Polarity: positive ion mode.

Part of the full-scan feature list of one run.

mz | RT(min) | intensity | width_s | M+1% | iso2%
519.701 | 17.82 | 3.0e1 | 3 | - | -
178.995 | 17.83 | 3.5e1 | 4 | - | -
163.994 | 17.83 | 3.0e1 | 5 | - | -
142.962 | 17.84 | 4.4e1 | 3 | - | -
126.966 | 17.84 | 3.1e1 | 5 | - | -
139.466 | 17.85 | 2.5e1 | 3 | - | -
108.962 | 17.86 | 2.1e1 | 5 | - | -
129.957 | 17.86 | 1.6e1 | 4 | - | -
358.815 | 17.87 | 4.6e1 | 8 | - | -
124.960 | 17.87 | 2.8e1 | 5 | - | -
110.522 | 17.87 | 2.5e1 | 5 | - | -
212.880 | 17.87 | 2.3e1 | 3 | - | -
663.573 | 17.87 | 1.2e1 | 3 | - | -
245.868 | 17.88 | 5.6e1 | 3 | - | -
137.990 | 17.88 | 2.5e1 | 3 | - | -
139.924 | 17.88 | 1.4e1 | 4 | - | -
396.741 | 17.88 | 4.9e1 | 5 | - | -
133.928 | 17.88 | 3.9e1 | 4 | - | -
413.747 | 17.88 | 2.5e1 | 4 | - | -
174.959 | 17.89 | 5.1e1 | 4 | - | -
293.858 | 17.90 | 3.0e1 | 5 | - | -
203.977 | 17.90 | 2.5e1 | 4 | - | -
291.894 | 17.90 | 1.2e1 | 4 | - | -
175.958 | 17.91 | 2.5e1 | 4 | - | -
379.787 | 17.91 | 1.0e1 | 2 | - | -
420.779 | 17.92 | 2.8e1 | 4 | - | -
112.520 | 17.92 | 1.0e1 | 8 | - | -
145.932 | 17.93 | 4.3e1 | 11 | - | -
140.959 | 17.93 | 3.3e1 | 9 | - | -
359.813 | 17.93 | 1.6e1 | 4 | - | -
508.718 | 17.93 | 1.4e1 | 3 | - | -
299.896 | 17.94 | 3.4e1 | 6 | - | -
300.897 | 17.94 | 2.8e1 | 9 | - | -
176.973 | 17.94 | 2.0e1 | 6 | - | -
449.778 | 17.94 | 1.6e1 | 5 | - | -
160.965 | 17.94 | 1.4e1 | 4 | - | -
127.458 | 17.94 | 1.3e1 | 2 | - | -
122.964 | 17.94 | 1.2e1 | 5 | - | -
389.795 | 17.94 | 9.2e0 | 4 | - | -
156.972 | 17.95 | 5.1e1 | 4 | - | -
158.002 | 17.95 | 3.2e1 | 11 | - | -
201.006 | 17.95 | 3.2e1 | 4 | - | -
185.918 | 17.95 | 1.7e1 | 4 | - | -
125.970 | 17.95 | 1.5e1 | 3 | - | -
204.969 | 17.95 | 1.0e1 | 4 | - | -
110.521 | 17.96 | 3.9e1 | 13 | - | -
262.863 | 17.96 | 3.6e1 | 9 | - | -
137.990 | 17.96 | 2.2e1 | 4 | - | -
143.044 | 17.96 | 1.4e1 | 5 | - | -
217.857 | 17.96 | 1.3e1 | 6 | - | -
537.683 | 17.96 | 8.1e0 | 5 | - | -
134.476 | 17.96 | 6.1e0 | 4 | - | -
156.968 | 17.97 | 4.5e1 | 11 | - | -
115.968 | 17.97 | 3.9e1 | 11 | - | -
420.796 | 17.97 | 2.5e1 | 4 | - | -
285.898 | 17.97 | 1.3e1 | 3 | - | -
332.790 | 17.97 | 6.1e0 | 4 | - | -
199.989 | 17.98 | 3.5e1 | 5 | - | -
146.978 | 17.98 | 2.4e1 | 5 | - | -
127.970 | 17.98 | 1.9e1 | 6 | - | -
375.800 | 17.98 | 1.5e1 | 4 | - | -
304.888 | 17.99 | 4.9e1 | 10 | - | -
276.900 | 17.99 | 2.4e1 | 6 | - | -
112.958 | 17.99 | 5.5e1 | 10 | - | -
184.964 | 17.99 | 1.6e1 | 2 | - | -
153.954 | 17.99 | 1.5e1 | 9 | - | -
405.762 | 17.99 | 7.1e0 | 3 | - | -
480.716 | 18.00 | 1.6e1 | 6 | - | -
176.977 | 18.00 | 1.6e1 | 5 | - | -
163.993 | 18.00 | 1.2e1 | 5 | - | -
377.793 | 18.00 | 1.1e1 | 4 | - | -
225.877 | 18.00 | 7.1e0 | 5 | - | -
109.022 | 18.01 | 1.4e1 | 9 | - | -
102.011 | 18.03 | 2.1e1 | 2 | - | -
127.458 | 18.03 | 1.7e1 | 5 | - | -
510.705 | 18.03 | 6.4e0 | 3 | - | -
346.796 | 18.03 | 6.1e0 | 5 | - | -
276.896 | 18.04 | 2.8e1 | 5 | - | -
158.007 | 18.04 | 2.0e1 | 7 | - | -
126.955 | 18.04 | 1.9e1 | 4 | - | -
148.975 | 18.04 | 1.3e1 | 4 | - | -
105.960 | 18.04 | 1.0e1 | 7 | - | -
272.885 | 18.04 | 7.1e0 | 5 | - | -
143.960 | 18.05 | 2.6e1 | 5 | - | -
201.006 | 18.05 | 2.1e1 | 5 | - | -
152.998 | 18.05 | 1.5e1 | 5 | - | -
148.468 | 18.05 | 1.0e1 | 10 | - | -
355.290 | 18.05 | 9.3e0 | 4 | - | -
256.891 | 18.05 | 3.6e1 | 8 | - | -
144.986 | 18.05 | 2.8e1 | 5 | - | -
299.915 | 18.05 | 2.0e1 | 7 | - | -
125.971 | 18.05 | 1.3e1 | 4 | - | -
185.978 | 18.05 | 1.1e1 | 4 | - | -
596.652 | 18.05 | 7.5e0 | 3 | - | -
149.959 | 18.06 | 3.4e1 | 5 | - | -
136.463 | 18.06 | 1.4e1 | 7 | - | -
454.769 | 18.07 | 1.3e1 | 3 | - | -
282.897 | 18.07 | 6.1e0 | 4 | - | -
156.973 | 18.08 | 3.4e1 | 3 | - | -
247.859 | 18.09 | 1.5e1 | 3 | - | -
597.650 | 18.10 | 1.7e1 | 6 | - | -
296.849 | 18.10 | 1.4e1 | 4 | - | -
156.000 | 18.10 | 1.1e1 | 5 | - | -
111.521 | 18.10 | 8.1e0 | 5 | - | -
482.741 | 18.10 | 5.1e0 | 5 | - | -
255.856 | 18.10 | 6.1e0 | 4 | - | -
112.960 | 18.11 | 4.9e1 | 9 | - | -
318.795 | 18.11 | 2.7e1 | 8 | - | -
420.788 | 18.11 | 1.2e1 | 5 | - | -
242.884 | 18.12 | 1.8e1 | 3 | - | -
102.015 | 18.12 | 1.5e1 | 7 | - | -
137.990 | 18.12 | 1.5e1 | 4 | - | -
185.922 | 18.12 | 1.3e1 | 5 | - | -
127.455 | 18.12 | 1.3e1 | 2 | - | -
124.955 | 18.12 | 9.8e0 | 7 | - | -
206.434 | 18.12 | 9.1e0 | 7 | - | -
110.519 | 18.13 | 1.5e1 | 5 | - | -
510.700 | 18.13 | 8.1e0 | 4 | - | -
144.979 | 18.14 | 2.0e1 | 4 | - | -
598.640 | 18.14 | 8.1e0 | 4 | - | -
145.930 | 18.15 | 3.6e1 | 7 | - | -
140.955 | 18.16 | 2.0e1 | 3 | - | -
238.372 | 18.16 | 1.3e1 | 3 | - | -
578.119 | 18.16 | 5.1e0 | 2 | - | -
453.778 | 18.16 | 3.6e1 | 8 | - | -
275.888 | 18.16 | 3.6e1 | 5 | - | -
509.711 | 18.16 | 2.4e1 | 8 | - | -
127.958 | 18.16 | 7.1e0 | 4 | - | -
143.961 | 18.17 | 4.4e1 | 14 | - | -
140.997 | 18.17 | 1.4e1 | 7 | - | -
288.897 | 18.18 | 2.0e1 | 4 | - | -
187.960 | 18.18 | 6.3e0 | 4 | - | -
244.868 | 18.19 | 3.5e1 | 10 | - | -
305.894 | 18.19 | 1.4e1 | 4 | - | -
330.810 | 18.19 | 1.2e1 | 3 | - | -
152.991 | 18.19 | 9.1e0 | 3 | - | -
276.898 | 18.20 | 2.5e1 | 6 | - | -
201.001 | 18.20 | 1.3e1 | 3 | - | -
133.928 | 18.20 | 5.7e0 | 4 | - | -
217.857 | 18.21 | 1.8e1 | 7 | - | -
102.010 | 18.21 | 1.3e1 | 5 | - | -
286.890 | 18.21 | 1.0e1 | 4 | - | -
365.783 | 18.21 | 9.1e0 | 4 | - | -
151.950 | 18.21 | 9.1e0 | 3 | - | -
129.949 | 18.21 | 6.7e0 | 5 | - | -
115.969 | 18.21 | 4.4e1 | 18 | - | -
100.509 | 18.21 | 1.7e1 | 9 | - | -
414.744 | 18.21 | 1.6e1 | 4 | - | -
218.867 | 18.21 | 1.4e1 | 4 | - | -
420.790 | 18.21 | 9.6e0 | 5 | - | -
259.896 | 18.22 | 3.6e1 | 3 | - | -
332.791 | 18.22 | 5.6e0 | 4 | - | -
319.797 | 18.23 | 8.1e0 | 4 | - | -
375.792 | 18.24 | 6.1e0 | 4 | - | -
408.791 | 18.25 | 4.3e1 | 4 | - | -
241.886 | 18.25 | 2.7e1 | 3 | - | -
129.954 | 18.25 | 8.1e0 | 4 | - | -
102.095 | 18.25 | 7.1e0 | 3 | - | -
117.939 | 18.26 | 2.9e1 | 3 | - | -
131.929 | 18.26 | 8.2e0 | 5 | - | -
184.983 | 18.27 | 2.0e1 | 5 | - | -
140.994 | 18.27 | 1.1e1 | 7 | - | -
126.969 | 18.27 | 2.0e1 | 9 | - | -
103.956 | 18.27 | 7.1e0 | 3 | - | -
156.971 | 18.28 | 1.2e1 | 5 | - | -
102.015 | 18.28 | 1.1e1 | 8 | - | -
110.520 | 18.28 | 9.1e0 | 6 | - | -
114.969 | 18.29 | 4.8e1 | 10 | - | -
131.973 | 18.29 | 1.2e1 | 7 | - | -
464.727 | 18.29 | 9.1e0 | 4 | - | -
185.983 | 18.29 | 7.1e0 | 6 | - | -
143.962 | 18.30 | 5.1e1 | 37 | - | -
263.868 | 18.30 | 4.2e1 | 13 | - | -
140.962 | 18.30 | 2.6e1 | 3 | - | -
244.873 | 18.30 | 2.1e1 | 5 | - | -
138.972 | 18.30 | 1.0e1 | 6 | - | -
300.895 | 18.30 | 9.1e0 | 3 | - | -
101.962 | 18.30 | 7.1e0 | 3 | - | -
159.973 | 18.31 | 4.5e1 | 4 | - | -
145.933 | 18.31 | 4.0e1 | 7 | - | -
112.963 | 18.31 | 3.0e1 | 6 | - | -
259.887 | 18.32 | 2.8e1 | 4 | - | -
158.006 | 18.32 | 1.4e1 | 3 | - | -
218.867 | 18.32 | 1.4e1 | 4 | - | -
100.936 | 18.32 | 1.3e1 | 7 | - | -
119.950 | 18.32 | 7.1e0 | 3 | - | -
102.091 | 18.32 | 7.1e0 | 4 | - | -
276.891 | 18.32 | 2.4e1 | 6 | - | -
108.970 | 18.32 | 1.1e1 | 6 | - | -
213.902 | 18.33 | 6.2e0 | 3 | - | -
142.964 | 18.34 | 5.5e1 | 6 | - | -
112.013 | 18.34 | 8.1e0 | 5 | - | -
131.934 | 18.35 | 8.1e0 | 5 | - | -
130.016 | 18.35 | 6.1e0 | 4 | - | -
137.968 | 18.36 | 9.6e0 | 9 | - | -
363.787 | 18.37 | 2.7e1 | 4 | - | -
111.023 | 18.37 | 1.9e1 | 9 | - | -
217.861 | 18.37 | 1.0e1 | 4 | - | -
146.935 | 18.38 | 1.2e1 | 4 | - | -
144.985 | 18.38 | 7.1e0 | 4 | - | -
140.958 | 18.39 | 1.9e1 | 11 | - | -
512.831 | 18.39 | 1.2e1 | 4 | - | -
108.963 | 18.40 | 7.1e0 | 11 | - | -
186.957 | 18.41 | 4.4e1 | 4 | - | -
263.873 | 18.42 | 3.1e1 | 4 | - | -
154.966 | 18.42 | 1.6e1 | 5 | - | -
241.889 | 18.42 | 1.4e1 | 6 | - | -
193.928 | 18.42 | 1.2e1 | 5 | - | -
125.976 | 18.42 | 8.1e0 | 3 | - | -
420.789 | 18.42 | 7.1e0 | 2 | - | -
182.980 | 18.43 | 4.7e1 | 3 | - | -
112.956 | 18.43 | 1.4e1 | 6 | - | -
149.959 | 18.43 | 8.1e0 | 4 | - | -
261.873 | 18.43 | 6.1e0 | 4 | - | -
135.951 | 18.43 | 1.8e1 | 4 | - | -
208.954 | 18.44 | 8.5e0 | 4 | - | -
103.957 | 18.45 | 7.1e0 | 4 | - | -
275.891 | 18.46 | 9.1e0 | 4 | - | -
480.718 | 18.46 | 8.1e0 | 4 | - | -
131.937 | 18.48 | 9.1e0 | 4 | - | -
106.994 | 18.48 | 5.1e0 | 4 | - | -
100.935 | 18.49 | 1.6e1 | 6 | - | -
186.959 | 18.50 | 3.7e1 | 4 | - | -
263.863 | 18.50 | 3.1e1 | 4 | - | -
287.888 | 18.50 | 2.2e1 | 5 | - | -
115.970 | 18.50 | 1.9e1 | 5 | - | -
285.903 | 18.50 | 5.2e0 | 6 | - | -
256.892 | 18.51 | 1.1e1 | 5 | - | -
144.954 | 18.51 | 5.1e0 | 5 | - | -
138.970 | 18.52 | 6.1e0 | 4 | - | -
258.886 | 18.53 | 5.5e1 | 3 | - | -
111.972 | 18.53 | 2.3e1 | 5 | - | -
100.510 | 18.53 | 9.1e0 | 3 | - | -
135.945 | 18.54 | 2.1e1 | 6 | - | -
114.972 | 18.55 | 2.2e1 | 4 | - | -
100.932 | 18.55 | 2.2e1 | 7 | - | -
186.956 | 18.56 | 4.4e1 | 7 | - | -
217.864 | 18.57 | 9.1e0 | 7 | - | -
139.966 | 18.59 | 4.5e1 | 19 | - | -
186.960 | 18.59 | 3.6e1 | 13 | - | -
154.972 | 18.61 | 1.6e1 | 6 | - | -
163.943 | 18.61 | 1.3e1 | 6 | - | -
235.872 | 18.61 | 1.2e1 | 6 | - | -
101.965 | 18.61 | 7.1e0 | 5 | - | -
126.974 | 18.62 | 7.4e0 | 5 | - | -
102.016 | 18.63 | 6.1e0 | 5 | - | -
258.889 | 18.64 | 4.6e1 | 7 | - | -
217.866 | 18.64 | 1.2e1 | 4 | - | -
158.001 | 18.65 | 1.3e1 | 4 | - | -
149.953 | 18.65 | 1.0e1 | 5 | - | -
158.012 | 18.66 | 1.2e1 | 5 | - | -
137.964 | 18.66 | 8.2e0 | 8 | - | -
145.937 | 18.67 | 4.9e1 | 7 | - | -
114.972 | 18.67 | 1.9e1 | 3 | - | -
184.984 | 18.68 | 1.6e1 | 4 | - | -
512.816 | 18.68 | 8.1e0 | 4 | - | -
135.945 | 18.69 | 3.4e1 | 5 | - | -
261.876 | 18.69 | 6.0e0 | 4 | - | -
144.962 | 18.71 | 8.9e0 | 5 | - | -
115.967 | 18.73 | 9.9e0 | 4 | - | -
117.935 | 18.74 | 4.0e1 | 11 | - | -
135.948 | 18.74 | 3.4e1 | 4 | - | -
108.964 | 18.74 | 6.1e0 | 5 | - | -
100.933 | 18.76 | 2.8e1 | 25 | - | -
287.889 | 18.76 | 1.0e1 | 4 | - | -
144.958 | 18.76 | 6.1e0 | 5 | - | -
112.962 | 18.76 | 1.3e1 | 6 | - | -
156.968 | 18.76 | 1.0e1 | 5 | - | -
158.002 | 18.77 | 1.0e1 | 6 | - | -
264.873 | 18.78 | 7.1e0 | 4 | - | -
111.971 | 18.79 | 7.4e0 | 8 | - | -
154.968 | 18.81 | 1.4e1 | 3 | - | -
107.953 | 18.82 | 1.9e1 | 12 | - | -
112.959 | 18.82 | 9.1e0 | 7 | - | -
128.954 | 18.83 | 4.4e1 | 11 | - | -
186.961 | 18.83 | 2.7e1 | 5 | - | -
193.925 | 18.86 | 1.0e1 | 6 | - | -
131.930 | 18.86 | 8.1e0 | 5 | - | -
106.991 | 18.87 | 1.0e1 | 6 | - | -
102.094 | 18.89 | 8.0e0 | 12 | - | -
262.863 | 18.90 | 1.3e1 | 5 | - | -
156.966 | 18.90 | 7.6e0 | 5 | - | -
106.985 | 18.91 | 5.1e0 | 3 | - | -
143.958 | 18.92 | 3.5e1 | 4 | - | -
135.945 | 18.95 | 3.6e1 | 9 | - | -
186.957 | 18.95 | 2.6e1 | 20 | - | -
142.966 | 18.96 | 2.8e1 | 7 | - | -
111.969 | 18.96 | 9.9e0 | 4 | - | -
144.953 | 18.96 | 5.1e0 | 3 | - | -
143.960 | 18.97 | 3.5e1 | 22 | - | -
139.966 | 18.97 | 3.0e1 | 9 | - | -
107.951 | 18.97 | 2.5e1 | 12 | - | -
195.915 | 18.97 | 7.6e0 | 5 | - | -
258.884 | 18.98 | 3.1e1 | 4 | - | -
154.968 | 18.98 | 9.1e0 | 6 | - | -
453.779 | 18.98 | 8.1e0 | 4 | - | -
258.892 | 18.99 | 2.4e1 | 5 | - | -
163.947 | 18.99 | 1.9e1 | 2 | - | -
125.966 | 18.99 | 6.1e0 | 3 | - | -
140.996 | 19.01 | 7.1e0 | 3 | - | -
106.997 | 19.02 | 6.1e0 | 6 | - | -
140.958 | 19.02 | 5.6e0 | 4 | - | -
156.965 | 19.03 | 8.4e0 | 3 | - | -
111.969 | 19.07 | 9.1e0 | 2 | - | -
262.866 | 19.07 | 8.7e0 | 4 | - | -
163.940 | 19.08 | 2.1e1 | 5 | - | -
116.945 | 19.08 | 7.1e0 | 8 | - | -
106.990 | 19.09 | 8.1e0 | 4 | - | -
128.951 | 19.09 | 3.7e1 | 8 | - | -
139.967 | 19.10 | 2.2e1 | 4 | - | -
140.962 | 19.10 | 8.1e0 | 4 | - | -
102.093 | 19.11 | 1.0e1 | 4 | - | -
126.950 | 19.11 | 6.7e0 | 4 | - | -
195.916 | 19.12 | 9.1e0 | 7 | - | -
137.961 | 19.12 | 6.1e0 | 3 | - | -
135.947 | 19.13 | 4.2e1 | 11 | 12 | -
235.875 | 19.14 | 1.0e1 | 3 | - | -
111.027 | 19.15 | 7.1e0 | 6 | - | -
161.969 | 19.16 | 5.9e0 | 4 | - | -
107.952 | 19.17 | 2.3e1 | 12 | - | -
142.962 | 19.17 | 2.1e1 | 8 | - | -
156.971 | 19.17 | 7.1e0 | 9 | - | -
241.887 | 19.19 | 8.1e0 | 4 | - | -
157.999 | 19.20 | 9.0e0 | 4 | - | -
114.972 | 19.22 | 9.3e0 | 3 | - | -
195.914 | 19.23 | 8.1e0 | 5 | - | -
163.940 | 19.25 | 1.5e1 | 3 | - | -
408.792 | 19.25 | 1.1e1 | 5 | - | -
111.031 | 19.25 | 6.7e0 | 4 | - | -
112.964 | 19.25 | 1.2e1 | 4 | - | -
105.961 | 19.25 | 6.1e0 | 5 | - | -
139.967 | 19.27 | 2.3e1 | 8 | - | -
101.048 | 19.27 | 6.1e0 | 4 | - | -
143.964 | 19.29 | 3.1e1 | 10 | - | -
146.937 | 19.29 | 2.2e1 | 12 | - | -
159.966 | 19.29 | 1.4e1 | 6 | - | -
102.091 | 19.30 | 1.2e1 | 7 | - | -
106.992 | 19.30 | 6.2e0 | 10 | - | -
100.932 | 19.31 | 1.9e1 | 16 | - | -
408.799 | 19.31 | 1.0e1 | 4 | - | -
112.958 | 19.31 | 7.1e0 | 3 | - | -
142.961 | 19.32 | 1.7e1 | 4 | - | -
163.940 | 19.34 | 1.4e1 | 5 | - | -
184.988 | 19.35 | 7.1e0 | 2 | - | -
115.937 | 19.38 | 6.1e0 | 5 | - | -
163.944 | 19.42 | 1.7e1 | 5 | - | -
107.954 | 19.42 | 2.1e1 | 4 | - | -
101.967 | 19.42 | 5.3e0 | 5 | - | -
143.960 | 19.44 | 2.6e1 | 5 | - | -
186.957 | 19.45 | 2.5e1 | 4 | - | -
